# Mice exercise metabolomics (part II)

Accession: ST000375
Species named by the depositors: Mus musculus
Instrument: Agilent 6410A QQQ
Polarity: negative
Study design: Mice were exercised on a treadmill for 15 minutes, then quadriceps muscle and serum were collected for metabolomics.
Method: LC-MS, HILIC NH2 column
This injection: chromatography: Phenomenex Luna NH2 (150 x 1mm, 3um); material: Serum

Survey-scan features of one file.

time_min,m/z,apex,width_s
15.99,461.272,9.3e2,25
15.99,272.153,7.0e2,16
16.00,268.907,1.3e3,8
16.00,489.277,1.2e3,16
16.00,325.169,1.2e3,16
16.00,189.070,1.1e3,11
16.00,243.163,7.5e2,6
16.02,270.937,9.9e2,8
16.02,365.890,8.7e2,23
16.02,219.086,8.3e2,7
16.04,205.074,1.3e3,11
16.04,128.037,9.1e2,19
16.04,250.983,7.1e2,11
16.04,231.111,6.6e2,8
16.05,997.017,9.6e2,8
16.05,203.094,9.6e2,8
16.05,290.907,9.2e2,18
16.05,217.108,8.0e2,10
16.05,444.242,7.4e2,12
16.05,335.908,6.6e2,11
16.07,209.938,1.9e3,11
16.07,196.910,1.3e3,9
16.07,215.132,1.0e3,11
16.07,217.105,7.4e2,7
16.07,176.898,7.0e2,16
16.09,173.085,1.3e3,14
16.09,201.112,8.8e2,12
16.10,161.048,1.2e3,7
16.10,177.046,1.1e3,8
16.12,238.981,1.7e3,15
16.12,174.959,1.2e3,43
16.14,130.995,1.2e3,20
16.14,314.909,9.9e2,24
16.15,337.907,8.5e2,14
16.17,199.807,2.0e3,46
16.17,268.904,1.4e3,37
16.17,147.032,1.1e3,6
16.17,117.020,7.4e2,6
16.20,433.297,1.5e3,86
16.20,227.204,7.8e2,15
16.22,503.277,1.5e3,13
16.22,997.013,8.6e2,84
16.22,115.006,8.6e2,11
16.22,208.075,7.2e2,12
16.24,299.820,9.5e2,11
16.25,211.935,1.1e3,21
16.25,335.903,9.1e2,7
16.25,285.100,9.0e2,10
16.25,505.280,6.6e2,26
16.27,157.126,1.8e3,22
16.27,168.984,8.1e2,7
16.27,274.879,8.1e2,7
16.27,257.924,7.9e2,12
16.29,188.984,1.5e3,11
16.29,59.017,1.0e3,55
16.29,143.110,9.7e2,32
16.29,337.901,8.1e2,17
16.30,259.923,9.6e2,17
16.30,115.078,9.4e2,29
16.30,159.848,7.5e2,26
16.30,488.282,6.9e2,15
16.30,141.020,6.8e2,28
16.35,164.842,7.6e2,13
16.35,370.870,7.1e2,30
16.37,261.059,1.1e3,24
16.37,171.142,1.1e3,38
16.37,290.911,9.1e2,14
16.37,177.039,7.6e2,23
16.39,250.990,7.5e2,14
16.40,255.829,1.3e3,5
16.40,174.960,1.1e3,7
16.40,173.961,1.1e3,39
16.40,501.267,8.7e2,46
16.40,209.067,8.2e2,9
16.40,208.076,8.2e2,13
16.42,337.902,8.4e2,18
16.42,488.287,7.4e2,17
16.44,488.279,7.5e2,11
16.45,136.939,1.9e3,184
16.45,335.906,7.5e2,14
16.47,330.919,1.6e3,10
16.49,283.267,2.0e3,45
16.49,195.037,8.7e2,54
16.49,477.267,7.7e2,18
16.50,257.823,1.6e3,16
16.50,170.837,6.8e2,15
16.52,297.825,1.4e3,44
16.52,138.988,8.6e2,8
16.54,365.930,1.1e3,5
16.54,635.355,1.1e3,11
16.54,192.965,6.7e2,6
16.54,197.960,6.6e2,11
16.55,285.104,1.0e3,25
16.55,156.949,7.1e2,18
16.55,193.060,6.9e2,15
16.57,297.829,1.7e3,4
16.57,88.991,7.5e2,10
16.59,290.948,1.4e3,11
16.59,257.929,9.2e2,7
16.59,444.241,6.9e2,38
16.60,299.823,1.3e3,24
16.60,348.917,1.1e3,9
16.62,501.270,7.8e2,29
16.64,219.849,1.3e3,50
16.65,297.823,1.5e3,13
16.65,257.927,1.2e3,47
16.65,211.934,1.0e3,12
16.65,259.922,9.7e2,9
16.65,221.846,8.1e2,81
16.65,470.254,6.9e2,12
16.65,515.287,6.9e2,34
16.65,449.292,6.8e2,30
16.67,335.904,9.1e2,31
16.67,208.072,8.4e2,18
16.69,268.905,1.2e3,14
16.69,235.185,9.3e2,33
16.69,339.037,8.5e2,29
16.70,255.824,1.6e3,28
16.70,330.922,1.5e3,26
16.70,272.885,1.4e3,6
16.70,235.182,7.1e2,13
16.70,136.895,7.0e2,14
16.72,880.023,9.1e2,127
16.74,325.021,1.6e3,34
16.74,173.961,1.3e3,29
16.74,212.931,7.6e2,19
16.74,209.067,7.3e2,9
16.75,257.824,1.8e3,27
16.75,488.284,7.1e2,10
16.77,337.900,1.1e3,8
16.77,311.911,1.1e3,49
16.77,352.859,6.6e2,14
16.79,396.868,1.2e3,80
16.79,1183.273,1.1e3,7
16.79,327.019,6.8e2,19
16.79,1075.537,6.7e2,6
16.80,257.819,1.5e3,9
16.80,289.912,1.2e3,17
16.82,335.909,8.9e2,7
16.84,290.910,9.3e2,36
16.85,447.270,7.6e2,21
16.87,396.865,1.4e3,9
16.87,115.079,8.5e2,29
16.87,193.056,8.5e2,20
16.89,165.026,2.0e3,7
16.89,366.899,1.7e3,20
16.89,171.143,8.3e2,11
16.89,477.269,8.1e2,19
16.90,121.032,1.9e3,13
16.90,461.274,9.7e2,28
16.90,501.267,9.3e2,110
16.90,488.283,7.9e2,9
16.90,259.820,6.5e2,17
16.92,503.278,1.3e3,48
16.92,489.280,1.3e3,37
16.92,155.948,7.1e2,20
16.92,442.864,6.6e2,14
16.94,214.920,1.7e3,18
16.94,297.826,1.2e3,38
16.95,214.917,1.7e3,38
16.95,219.847,1.1e3,24
16.95,209.067,7.0e2,36
16.97,255.829,1.4e3,10
16.97,143.112,1.1e3,46
16.97,337.904,8.0e2,22
16.99,365.892,6.8e2,15
17.00,249.042,1.7e3,11
17.00,433.298,1.2e3,27
17.00,505.275,6.7e2,12
17.02,112.942,1.8e3,10
17.04,212.933,7.6e2,10
17.04,164.840,7.5e2,34
17.04,235.186,6.6e2,18
17.05,285.105,9.2e2,15
17.05,193.060,8.0e2,14
17.07,198.958,1.1e3,33
17.09,272.888,1.6e3,22
17.10,306.083,1.1e3,10
17.14,390.872,1.3e3,10
17.15,294.889,1.6e3,10
17.15,558.066,1.4e3,47
17.15,195.908,7.4e2,40
17.17,314.907,1.1e3,45
17.17,171.139,8.6e2,9
17.17,121.031,7.1e2,11
17.19,338.897,9.5e2,26
17.19,332.917,7.2e2,16
17.20,311.915,6.7e2,8
17.22,283.269,1.9e3,12
17.22,337.898,8.2e2,11
17.22,221.844,7.3e2,10
17.22,259.927,7.3e2,16
17.24,156.946,7.1e2,13
17.25,162.841,1.7e3,11
17.25,503.281,1.3e3,30
17.25,334.151,8.7e2,9
17.25,256.238,6.9e2,12
17.27,199.808,1.5e3,11
17.27,116.964,7.0e2,22
17.29,257.821,1.5e3,15
17.32,306.080,1.1e3,34
17.32,143.110,8.7e2,11
17.32,274.889,8.4e2,18
17.32,449.294,8.1e2,7
17.34,248.049,7.9e2,10
17.34,235.184,7.3e2,19
17.34,806.990,7.2e2,77
17.35,157.127,1.5e3,23
17.37,199.812,1.5e3,5
17.37,155.949,6.8e2,11
17.37,365.898,6.7e2,8
17.39,208.077,7.9e2,9
17.39,195.038,7.4e2,6
17.40,211.938,7.6e2,9
17.44,396.867,1.5e3,33
17.44,268.906,9.5e2,14
17.45,209.938,2.0e3,40
17.45,208.073,7.7e2,32
17.47,171.141,7.8e2,8
17.47,313.906,7.4e2,10
17.49,173.961,1.3e3,38
17.49,488.283,8.5e2,44
17.49,195.034,7.2e2,15
17.49,177.044,6.9e2,22
17.50,136.939,1.9e3,35
17.50,176.047,1.1e3,18
17.50,211.934,9.6e2,5
17.50,164.836,6.9e2,9
17.52,396.872,1.2e3,13
17.52,433.299,1.2e3,23
17.52,311.912,1.1e3,17
17.55,268.902,1.1e3,11
17.55,335.905,8.5e2,38
17.57,174.958,2.0e3,13
17.57,212.936,8.7e2,23
17.57,997.008,7.3e2,9
17.59,136.943,2.0e3,9
17.59,257.824,1.4e3,17
17.59,366.894,1.4e3,20
17.59,208.075,8.2e2,17
17.60,195.909,1.6e3,13
17.60,176.901,1.1e3,15
17.60,198.960,9.2e2,19
17.62,350.863,1.1e3,9
17.62,285.103,1.1e3,36
17.62,155.950,8.2e2,12
17.64,489.281,1.3e3,29
17.64,299.820,1.1e3,15
17.64,270.899,9.8e2,24
17.64,248.050,8.0e2,14
17.64,164.839,7.4e2,16
17.64,193.060,7.4e2,14
17.65,136.897,1.9e3,11
17.65,116.933,8.7e2,13
17.65,259.926,8.5e2,13
17.65,177.047,7.5e2,9
17.67,196.907,1.6e3,43
17.67,219.852,1.0e3,16
17.67,211.936,8.4e2,9
17.70,325.021,1.3e3,35
17.70,256.238,9.4e2,14
17.70,449.293,7.9e2,11
17.70,195.037,7.2e2,11
17.70,442.868,6.5e2,77
17.74,255.826,1.9e3,27
17.74,314.909,1.2e3,40
17.74,261.060,9.6e2,16
17.74,209.071,7.6e2,28
17.74,274.053,6.7e2,8
17.75,366.891,1.5e3,8
17.75,176.048,1.0e3,7
17.75,461.276,9.1e2,45
17.77,249.039,1.9e3,46
17.77,257.821,1.7e3,9
17.77,330.922,1.5e3,39
17.77,268.904,1.2e3,11
17.77,250.982,7.8e2,20
17.79,339.032,6.7e2,6
17.80,157.127,2.0e3,49
17.80,143.112,1.1e3,30
17.80,290.913,9.8e2,12
17.80,259.922,7.8e2,6
17.80,477.268,7.0e2,46
17.80,313.908,6.5e2,6
17.82,162.843,1.8e3,27
17.82,337.899,8.7e2,8
17.82,327.020,7.0e2,25
17.84,219.848,9.4e2,9
17.87,311.914,9.0e2,7
17.94,171.143,7.6e2,23
17.95,134.898,1.9e3,31
17.95,338.903,7.5e2,11
17.97,173.960,1.1e3,4
17.97,208.072,8.9e2,10
17.97,257.928,8.1e2,4
17.97,176.899,7.1e2,12
17.99,196.906,1.2e3,10
17.99,143.110,1.1e3,24
17.99,270.942,7.1e2,14
18.00,433.300,1.3e3,27
18.00,219.851,1.2e3,8
18.00,261.059,9.5e2,9
18.00,444.248,7.2e2,21
18.00,338.897,7.1e2,10
18.00,352.861,6.7e2,37
18.02,283.267,1.8e3,23
18.02,489.278,1.2e3,10
18.02,369.025,9.6e2,10
18.02,306.082,7.6e2,18
18.04,199.810,1.7e3,30
18.05,268.904,1.4e3,35
18.05,299.821,9.5e2,8
18.05,212.931,7.9e2,8
18.07,249.040,1.7e3,38
18.07,199.806,1.3e3,10
18.07,256.239,8.4e2,10
18.09,339.035,8.1e2,20
18.09,115.079,7.3e2,21
18.10,297.825,1.5e3,37
18.10,255.826,1.5e3,14
18.10,332.918,8.1e2,18
18.10,248.047,7.4e2,14
18.10,260.923,7.1e2,19
18.12,214.918,1.8e3,58
18.12,196.910,1.4e3,9
18.12,290.911,1.2e3,15
18.12,325.022,1.1e3,23
18.12,474.843,7.7e2,20
18.15,335.798,6.6e2,18
18.17,173.962,1.3e3,26
18.17,293.894,7.8e2,31
18.17,270.900,6.8e2,19
18.19,272.884,1.5e3,7
18.19,311.909,1.0e3,23
18.19,461.273,8.2e2,28
18.19,260.920,7.4e2,13
18.19,306.079,7.1e2,8
18.20,162.840,1.8e3,21
18.20,335.904,1.1e3,37
18.22,193.060,7.5e2,11
18.22,121.032,7.1e2,7
18.24,176.048,1.1e3,24
18.24,488.280,6.8e2,14
18.25,160.848,1.9e3,12
18.25,212.935,1.0e3,26
18.25,444.247,6.7e2,17
18.27,199.806,1.4e3,7
18.27,255.824,1.3e3,10
18.27,370.869,6.9e2,42
18.29,209.936,2.0e3,10
18.29,174.956,1.9e3,36
18.29,196.906,1.6e3,7
18.29,219.847,1.3e3,8
18.29,257.926,1.1e3,12
18.29,171.140,8.4e2,21
18.29,164.839,6.7e2,12
18.30,335.910,1.1e3,11
18.30,141.021,7.4e2,65
18.32,489.280,1.3e3,22
18.32,198.958,1.1e3,20
18.32,313.912,9.8e2,35
18.32,274.884,9.7e2,29
18.32,274.054,7.5e2,30
18.34,136.941,1.9e3,30
18.34,261.061,1.1e3,27
18.34,256.238,7.0e2,7
18.35,196.909,1.5e3,6
18.35,314.909,1.4e3,26
18.35,299.822,1.1e3,21
18.35,208.075,9.4e2,26
18.35,332.920,7.7e2,5
18.35,449.291,7.2e2,38
18.35,195.036,7.2e2,13
18.35,235.185,7.1e2,12
18.37,366.892,1.7e3,12
18.37,365.893,1.1e3,30
18.37,337.901,1.1e3,30
18.39,257.820,1.6e3,14
18.39,635.359,1.1e3,158
18.39,306.078,8.3e2,6
18.39,477.271,8.0e2,16
18.40,160.844,2.0e3,21
18.40,330.923,1.7e3,34
18.40,161.845,6.6e2,18
18.42,283.266,1.7e3,8
18.42,199.172,7.0e2,9
18.42,332.915,6.8e2,8
18.44,433.295,1.2e3,9
18.44,289.915,1.1e3,37
18.44,290.908,1.0e3,8
18.44,115.081,9.4e2,38
18.44,880.024,8.8e2,27
18.45,255.828,1.7e3,12
18.45,501.270,9.3e2,7
18.45,270.945,6.5e2,11
18.47,257.823,1.9e3,35
18.47,396.865,1.5e3,7
18.47,285.100,9.9e2,23
18.47,274.886,8.5e2,7
18.49,209.935,1.9e3,7
